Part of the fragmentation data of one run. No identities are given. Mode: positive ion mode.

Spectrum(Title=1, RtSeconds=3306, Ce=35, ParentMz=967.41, peak_mz=[541.61, 949.27, 954.11, 967.66], int=[100, 48, 93, 52])

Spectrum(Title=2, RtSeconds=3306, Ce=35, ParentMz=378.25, peak_mz=[109.01, 133.17, 139.11, 142.71, 153.09, 169.08, 171.18, 182.72, 195.10, 196.49, 198.01, 210.96, 229.27, 233.21, 255.92, 257.00, 288.92, 307.18, 342.96, 350.09, 360.21, 361.11], int=[8, 8, 10, 8, 6, 7, 6, 7, 6, 7, 8, 6, 9, 9, 16, 6, 33, 13, 17, 13, 100, 78])

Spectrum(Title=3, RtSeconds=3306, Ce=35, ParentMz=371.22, peak_mz=[133.07, 176.89, 203.13, 209.19, 213.41, 241.31, 255.30, 258.97, 261.23, 265.16, 269.14, 283.70, 301.11, 326.42, 327.93, 329.54, 330.18, 335.18, 340.20, 352.21, 353.26, 371.25], int=[9, 3, 4, 5, 2, 9, 4, 18, 4, 5, 5, 5, 3, 3, 4, 3, 4, 48, 3, 7, 100, 6])

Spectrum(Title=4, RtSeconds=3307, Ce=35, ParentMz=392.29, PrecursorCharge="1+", peak_mz=[144.88, 146.89, 148.92, 149.87, 166.89, 167.84, 246.13, 250.07, 258.77, 260.53, 261.77, 278.97, 279.69, 282.03, 288.08, 297.52, 328.95, 341.44, 350.77, 357.21, 374.23, 375.37], int=[4, 11, 100, 16, 18, 21, 5, 32, 5, 14, 14, 28, 18, 4, 4, 6, 9, 15, 13, 4, 11, 4])

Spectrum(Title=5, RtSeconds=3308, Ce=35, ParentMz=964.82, peak_mz=[432.99, 474.05, 644.47, 920.13, 955.46], int=[67, 15, 18, 11, 100])

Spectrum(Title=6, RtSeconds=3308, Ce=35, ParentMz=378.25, peak_mz=[123.03, 135.00, 136.81, 140.98, 143.21, 144.78, 158.86, 182.97, 215.60, 216.22, 216.88, 221.07, 315.00, 329.00, 332.09, 334.21, 337.22, 343.08, 347.11, 360.16, 361.09, 369.52], int=[13, 7, 6, 6, 7, 8, 15, 22, 7, 7, 12, 10, 16, 10, 40, 15, 10, 32, 11, 71, 100, 7])

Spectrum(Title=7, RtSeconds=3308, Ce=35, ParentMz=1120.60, peak_mz=[1103.08], int=[100])

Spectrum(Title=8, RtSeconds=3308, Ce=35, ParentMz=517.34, peak_mz=[130.91, 442.57], int=[33, 100])

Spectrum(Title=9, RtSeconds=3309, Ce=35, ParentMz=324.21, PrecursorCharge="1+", peak_mz=[212.09, 268.15], int=[3, 100])

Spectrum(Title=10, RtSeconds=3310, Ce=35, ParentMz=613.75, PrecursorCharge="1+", peak_mz=[234.96, 516.86, 526.42, 546.47, 590.11, 598.41, 604.29], int=[17, 34, 46, 62, 100, 63, 41])

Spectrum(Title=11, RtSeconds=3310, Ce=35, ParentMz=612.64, peak_mz=[392.85, 525.22, 566.03, 567.03, 568.09], int=[48, 51, 90, 100, 77])

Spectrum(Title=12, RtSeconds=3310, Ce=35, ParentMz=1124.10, peak_mz=[409.49, 1019.36], int=[48, 100])

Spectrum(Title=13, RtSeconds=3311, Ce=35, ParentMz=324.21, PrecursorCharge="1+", peak_mz=[212.11, 268.21], int=[3, 100])

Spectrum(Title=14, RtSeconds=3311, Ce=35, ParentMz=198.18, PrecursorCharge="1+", peak_mz=[69.00, 70.89, 82.86, 85.74, 95.89, 96.98, 99.27, 99.98, 107.22, 111.22, 121.06, 125.13, 135.17, 138.12, 139.12, 156.30, 156.97, 163.04, 170.06, 177.48, 180.09, 189.13], int=[21, 21, 42, 33, 54, 100, 27, 34, 16, 26, 28, 85, 29, 29, 37, 29, 41, 21, 18, 14, 60, 43])

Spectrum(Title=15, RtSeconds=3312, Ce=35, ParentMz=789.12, peak_mz=[729.57, 767.67, 770.44, 773.57], int=[100, 57, 21, 44])

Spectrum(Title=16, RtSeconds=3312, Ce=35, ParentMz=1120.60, peak_mz=[311.20, 328.24, 906.51, 924.26], int=[96, 33, 100, 29])

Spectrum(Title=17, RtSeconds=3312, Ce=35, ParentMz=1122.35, peak_mz=[454.12, 547.67, 645.98, 668.36, 878.15, 879.26, 890.05, 891.28, 989.99, 991.40, 1063.91, 1122.06], int=[20, 11, 13, 6, 18, 47, 39, 7, 100, 18, 29, 10])

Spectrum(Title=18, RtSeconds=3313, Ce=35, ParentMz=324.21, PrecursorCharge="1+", peak_mz=[212.13, 268.29], int=[4, 100])

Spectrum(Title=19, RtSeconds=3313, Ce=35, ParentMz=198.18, peak_mz=[68.91, 71.87, 81.07, 82.75, 85.07, 92.88, 95.01, 96.86, 100.03, 106.99, 110.00, 111.02, 114.03, 121.04, 123.98, 124.92, 128.04, 156.35, 157.04, 163.29, 177.32, 180.12], int=[41, 23, 58, 89, 26, 51, 56, 69, 66, 100, 20, 43, 41, 58, 19, 30, 53, 40, 30, 16, 33, 65])

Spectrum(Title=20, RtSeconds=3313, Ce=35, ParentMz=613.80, peak_mz=[212.83, 281.11, 321.17, 354.70, 413.38, 453.19, 551.00, 568.23, 577.31, 583.57, 586.53], int=[67, 61, 13, 27, 26, 23, 43, 50, 14, 9, 100])

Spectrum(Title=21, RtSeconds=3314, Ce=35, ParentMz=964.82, peak_mz=[824.30, 867.49, 928.53, 946.01, 947.91], int=[61, 29, 60, 10, 100])

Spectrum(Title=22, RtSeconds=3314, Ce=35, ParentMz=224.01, peak_mz=[176.98, 182.84, 200.79, 206.22, 207.13], int=[4, 100, 3, 3, 25])

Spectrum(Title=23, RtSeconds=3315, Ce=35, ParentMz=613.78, peak_mz=[366.87, 437.33, 577.48, 590.10, 595.61], int=[46, 38, 75, 100, 24])

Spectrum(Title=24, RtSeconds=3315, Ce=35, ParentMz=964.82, peak_mz=[792.45, 829.82, 945.04, 945.99], int=[100, 55, 35, 71])

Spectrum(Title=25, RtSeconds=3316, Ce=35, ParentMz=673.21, peak_mz=[301.23, 388.25, 511.09, 615.04, 627.16, 631.91, 634.90, 637.43, 654.67], int=[39, 12, 25, 18, 86, 53, 29, 41, 100])

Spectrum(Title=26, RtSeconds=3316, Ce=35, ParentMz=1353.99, peak_mz=[749.73, 1172.90, 1181.06], int=[67, 73, 100])

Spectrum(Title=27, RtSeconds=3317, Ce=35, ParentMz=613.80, peak_mz=[205.31, 357.13, 385.03, 413.27, 415.44, 441.18, 450.47, 509.59, 513.17, 525.35, 539.37, 552.17, 555.89, 556.72, 563.63, 568.76, 578.29, 591.95, 595.40, 599.28, 613.52], int=[37, 18, 32, 18, 52, 43, 30, 21, 55, 28, 100, 22, 54, 32, 88, 14, 48, 34, 34, 58, 68])

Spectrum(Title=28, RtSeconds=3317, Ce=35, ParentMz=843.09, peak_mz=[766.56], int=[100])

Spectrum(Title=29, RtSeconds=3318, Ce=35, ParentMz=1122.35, peak_mz=[374.83, 678.12, 807.48, 878.25, 890.08, 990.10, 1122.16], int=[23, 18, 8, 50, 100, 89, 97])

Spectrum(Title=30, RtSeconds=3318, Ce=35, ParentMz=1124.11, peak_mz=[446.12, 521.74, 693.13, 1087.90, 1115.49], int=[36, 21, 44, 100, 16])

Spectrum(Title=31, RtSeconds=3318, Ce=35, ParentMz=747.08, peak_mz=[650.84], int=[100])

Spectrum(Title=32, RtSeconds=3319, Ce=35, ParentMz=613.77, peak_mz=[323.16, 397.37, 415.40, 442.94, 456.37, 469.32, 470.53, 500.02, 567.62, 569.00, 570.29, 572.58, 582.23, 595.42, 612.18], int=[66, 100, 39, 39, 35, 25, 33, 46, 31, 87, 54, 79, 38, 41, 36])

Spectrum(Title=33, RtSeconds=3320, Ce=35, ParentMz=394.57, peak_mz=[123.03, 149.85, 165.24, 169.03, 172.97, 181.31, 205.51, 265.01, 299.39, 306.27, 311.50, 312.79, 314.46, 327.10, 350.04, 358.53, 361.62, 374.09, 376.07, 377.49, 385.48], int=[56, 8, 28, 37, 16, 62, 56, 16, 12, 66, 32, 22, 22, 66, 21, 8, 79, 12, 100, 100, 85])

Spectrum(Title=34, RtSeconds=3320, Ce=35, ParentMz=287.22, peak_mz=[127.04, 133.00, 158.89, 161.09, 165.16, 174.95, 184.89, 213.13, 225.33, 227.03, 241.18, 242.33, 245.25, 246.20, 251.39, 255.42, 269.18, 269.84], int=[2, 9, 5, 2, 4, 17, 4, 13, 4, 6, 13, 2, 15, 8, 20, 11, 100, 4])

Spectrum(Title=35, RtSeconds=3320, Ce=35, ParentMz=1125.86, peak_mz=[544.65, 769.01, 1071.07], int=[10, 9, 100])

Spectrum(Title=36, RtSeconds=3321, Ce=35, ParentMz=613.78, peak_mz=[235.28, 412.75, 420.16, 439.46, 444.28, 455.25, 497.17, 509.32, 516.71, 530.37, 532.99, 567.14, 579.01, 595.45, 596.43, 605.38], int=[19, 17, 11, 27, 41, 43, 14, 11, 35, 53, 22, 18, 15, 100, 65, 32])

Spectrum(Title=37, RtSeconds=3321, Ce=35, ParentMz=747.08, peak_mz=[406.83, 573.21, 746.92], int=[25, 68, 100])

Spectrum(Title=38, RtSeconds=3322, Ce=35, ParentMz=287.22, peak_mz=[104.90, 124.54, 149.05, 174.82, 189.76, 197.08, 198.85, 213.23, 214.94, 217.39, 222.71, 225.10, 227.22, 231.25, 243.03, 246.19, 254.87, 255.65, 263.73, 269.13, 272.40, 278.62], int=[2, 2, 3, 4, 2, 3, 3, 6, 3, 3, 7, 5, 6, 4, 3, 7, 3, 3, 2, 100, 3, 2])

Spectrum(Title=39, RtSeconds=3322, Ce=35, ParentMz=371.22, peak_mz=[115.27, 171.29, 177.22, 211.24, 237.29, 240.49, 251.19, 259.14, 269.18, 279.18, 283.26, 299.06, 308.19, 327.36, 329.66, 334.35, 335.33, 352.45, 353.10, 355.34], int=[12, 4, 13, 5, 3, 9, 2, 5, 12, 17, 8, 13, 16, 6, 9, 15, 7, 17, 100, 11])

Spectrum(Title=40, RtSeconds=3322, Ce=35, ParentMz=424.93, peak_mz=[149.23, 196.73, 239.18, 284.15, 293.39, 304.95, 319.40, 327.53, 339.36, 357.36, 361.16, 365.41, 367.33, 371.06, 378.93, 383.34, 389.27, 406.33, 407.34, 411.52, 416.07, 424.83], int=[8, 11, 10, 11, 12, 9, 19, 19, 40, 13, 22, 19, 15, 17, 24, 11, 10, 76, 100, 24, 13, 10])

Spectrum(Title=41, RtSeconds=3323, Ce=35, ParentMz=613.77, peak_mz=[315.88, 327.46, 339.33, 365.58, 385.30, 409.61, 415.32, 426.94, 433.17, 473.33, 507.98, 508.93, 549.29, 567.03, 577.13, 586.63, 595.48, 596.27, 597.10, 599.06, 604.88], int=[32, 9, 21, 56, 5, 23, 42, 27, 15, 24, 7, 18, 6, 13, 60, 26, 67, 100, 25, 46, 43])

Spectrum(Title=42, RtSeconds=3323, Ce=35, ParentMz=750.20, peak_mz=[380.15, 525.96, 731.51], int=[38, 100, 96])

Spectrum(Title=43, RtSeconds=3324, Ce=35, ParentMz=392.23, peak_mz=[144.59, 148.97, 150.05, 156.98, 166.98, 167.75, 170.69, 251.33, 254.99, 261.92, 262.96, 280.02, 284.17, 300.74, 311.38, 320.13, 343.47, 350.02, 356.74, 357.38, 365.36, 374.50], int=[13, 92, 52, 14, 54, 19, 16, 12, 13, 13, 21, 100, 21, 16, 38, 15, 35, 14, 52, 25, 16, 48])

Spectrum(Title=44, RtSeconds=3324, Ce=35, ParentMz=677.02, peak_mz=[574.89], int=[100])

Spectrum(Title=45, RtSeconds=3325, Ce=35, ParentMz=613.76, peak_mz=[328.71, 383.44, 472.90, 479.41, 590.73, 595.64], int=[7, 100, 11, 32, 8, 79])

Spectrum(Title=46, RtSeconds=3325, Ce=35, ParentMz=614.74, peak_mz=[301.98, 482.47, 517.87, 569.02], int=[25, 88, 26, 100])

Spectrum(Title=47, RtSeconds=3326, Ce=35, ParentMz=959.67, peak_mz=[950.22], int=[100])

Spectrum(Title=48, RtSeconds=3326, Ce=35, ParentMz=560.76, peak_mz=[172.21, 397.39, 401.63, 496.92], int=[80, 64, 100, 61])

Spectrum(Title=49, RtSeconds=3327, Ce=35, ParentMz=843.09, peak_mz=[278.47, 762.36, 767.60, 780.78, 815.35, 817.53, 825.61, 827.96], int=[34, 29, 36, 24, 100, 33, 39, 50])

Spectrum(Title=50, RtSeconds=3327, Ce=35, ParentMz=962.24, peak_mz=[810.81, 868.10, 881.67, 916.76, 944.73], int=[19, 41, 30, 100, 100])

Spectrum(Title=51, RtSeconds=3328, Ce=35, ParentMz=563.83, peak_mz=[328.00, 545.46], int=[100, 46])

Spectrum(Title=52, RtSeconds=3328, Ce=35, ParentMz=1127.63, peak_mz=[305.18, 923.78, 1113.79, 1119.54], int=[38, 14, 100, 34])

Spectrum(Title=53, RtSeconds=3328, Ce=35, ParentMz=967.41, peak_mz=[830.97, 911.82, 967.48], int=[56, 96, 100])

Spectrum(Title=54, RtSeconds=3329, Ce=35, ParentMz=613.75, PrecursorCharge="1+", peak_mz=[219.10, 267.42, 282.06, 337.85, 353.57, 356.86, 365.23, 395.00, 435.40, 439.40, 442.88, 481.43, 498.90, 524.08, 532.32, 567.21, 568.27, 574.14, 578.42, 595.84, 596.48, 602.82], int=[9, 5, 9, 5, 7, 12, 7, 10, 5, 6, 10, 34, 38, 17, 12, 16, 8, 18, 5, 100, 11, 42])

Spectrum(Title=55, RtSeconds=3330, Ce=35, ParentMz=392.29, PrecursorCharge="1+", peak_mz=[127.25, 138.95, 149.02, 149.98, 155.09, 166.72, 167.96, 183.04, 201.19, 260.54, 261.67, 279.49, 280.23, 285.24, 302.94, 317.38, 320.27, 339.09, 356.55, 357.30, 373.33, 374.47], int=[18, 9, 93, 35, 9, 29, 10, 9, 13, 25, 10, 100, 21, 19, 11, 13, 10, 12, 24, 18, 21, 68])

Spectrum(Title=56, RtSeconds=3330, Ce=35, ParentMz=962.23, peak_mz=[720.19], int=[100])

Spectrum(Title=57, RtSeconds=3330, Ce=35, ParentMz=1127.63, peak_mz=[305.97, 510.47, 964.04], int=[100, 17, 16])

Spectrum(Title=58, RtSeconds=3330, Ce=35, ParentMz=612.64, peak_mz=[265.25, 321.20, 372.86, 398.07, 441.18, 509.23, 519.95, 576.87, 594.97], int=[40, 29, 45, 44, 53, 57, 100, 63, 31])

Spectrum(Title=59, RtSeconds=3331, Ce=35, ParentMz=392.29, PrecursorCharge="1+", peak_mz=[148.98, 150.01, 166.91, 167.96, 259.07, 260.22, 261.73, 274.77, 278.86, 280.11, 283.05, 292.43, 329.27, 343.35, 346.08, 348.67, 356.98, 364.03, 368.72, 373.95, 375.01, 377.17], int=[100, 59, 76, 57, 10, 10, 73, 10, 63, 41, 10, 11, 10, 43, 15, 16, 22, 9, 12, 60, 27, 12])

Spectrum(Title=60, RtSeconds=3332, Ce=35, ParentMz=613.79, peak_mz=[174.26, 243.17, 264.98, 295.85, 353.32, 420.49, 427.46, 485.19, 525.18, 527.24, 565.47, 576.81, 594.05, 595.16, 596.33], int=[21, 100, 15, 23, 39, 23, 52, 17, 37, 29, 28, 67, 31, 90, 31])

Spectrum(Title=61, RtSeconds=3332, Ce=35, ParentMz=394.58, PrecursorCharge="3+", peak_mz=[146.12, 252.90, 289.07, 297.39, 311.09, 336.40, 344.64, 351.53, 353.33, 359.09, 376.49, 377.43, 583.49, 745.54], int=[4, 14, 11, 4, 7, 4, 7, 14, 23, 11, 23, 100, 4, 7])

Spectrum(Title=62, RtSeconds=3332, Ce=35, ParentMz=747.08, peak_mz=[570.43, 660.05, 662.08, 687.80, 692.72, 702.24, 741.31], int=[100, 21, 29, 89, 29, 52, 19])

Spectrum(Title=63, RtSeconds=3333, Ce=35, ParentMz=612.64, peak_mz=[257.07, 367.28, 382.51, 486.66, 516.97, 568.34, 595.01], int=[11, 23, 9, 6, 17, 11, 100])

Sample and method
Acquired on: LTQ-FT (Thermo Fisher Scientific)
This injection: blank injection
Data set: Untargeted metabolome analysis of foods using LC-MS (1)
